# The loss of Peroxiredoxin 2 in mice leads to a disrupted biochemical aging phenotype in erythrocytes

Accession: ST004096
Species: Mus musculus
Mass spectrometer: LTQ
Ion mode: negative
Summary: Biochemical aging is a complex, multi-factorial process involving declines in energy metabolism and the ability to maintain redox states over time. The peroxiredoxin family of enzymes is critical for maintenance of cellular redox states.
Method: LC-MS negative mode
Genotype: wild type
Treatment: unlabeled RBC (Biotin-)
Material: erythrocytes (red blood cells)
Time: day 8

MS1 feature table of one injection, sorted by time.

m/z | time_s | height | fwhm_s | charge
218.2 | 320 | 7.5e3 | 3 | -
224.4 | 320 | 5.9e3 | 4 | -
871.3 | 320 | 5.3e3 | 5 | -
534.0 | 320 | 3.2e3 | 5 | -
538.5 | 320 | 3.2e3 | 5 | -
668.2 | 320 | 2.5e3 | 3 | -
469.3 | 321 | 1.4e4 | 2 | -
600.5 | 321 | 1.4e4 | 2 | -
407.2 | 321 | 1.3e4 | 10 | -
505.2 | 321 | 1.1e4 | 3 | -
490.3 | 321 | 1.1e4 | 3 | -
258.4 | 321 | 1.0e4 | 3 | -
380.3 | 321 | 9.0e3 | 3 | -
608.9 | 321 | 8.2e3 | 2 | -
658.2 | 321 | 7.5e3 | 1 | -
376.3 | 321 | 6.5e3 | 7 | -
491.4 | 321 | 6.4e3 | 5 | -
558.3 | 321 | 6.0e3 | 3 | -
247.3 | 321 | 5.4e3 | 3 | -
722.9 | 321 | 4.6e3 | 3 | -
769.5 | 321 | 3.6e3 | 3 | -
578.2 | 321 | 3.4e3 | 5 | -
861.4 | 321 | 3.2e3 | 3 | -
858.5 | 321 | 1.5e4 | 10 | 1
272.4 | 321 | 1.5e4 | 3 | -
427.4 | 321 | 1.3e4 | 4 | -
441.4 | 321 | 1.3e4 | 4 | -
470.5 | 321 | 1.3e4 | 5 | -
141.2 | 321 | 1.2e4 | 4 | -
358.3 | 321 | 1.1e4 | 2 | -
466.4 | 321 | 1.1e4 | 4 | -
370.1 | 321 | 8.6e3 | 3 | -
565.7 | 321 | 7.6e3 | 3 | -
664.9 | 321 | 6.8e3 | 6 | -
514.4 | 321 | 6.5e3 | 3 | -
246.2 | 321 | 5.2e3 | 7 | -
586.2 | 321 | 4.3e3 | 4 | -
791.5 | 321 | 1.3e4 | 1 | -
498.5 | 321 | 9.4e3 | 3 | -
623.3 | 321 | 8.6e3 | 4 | -
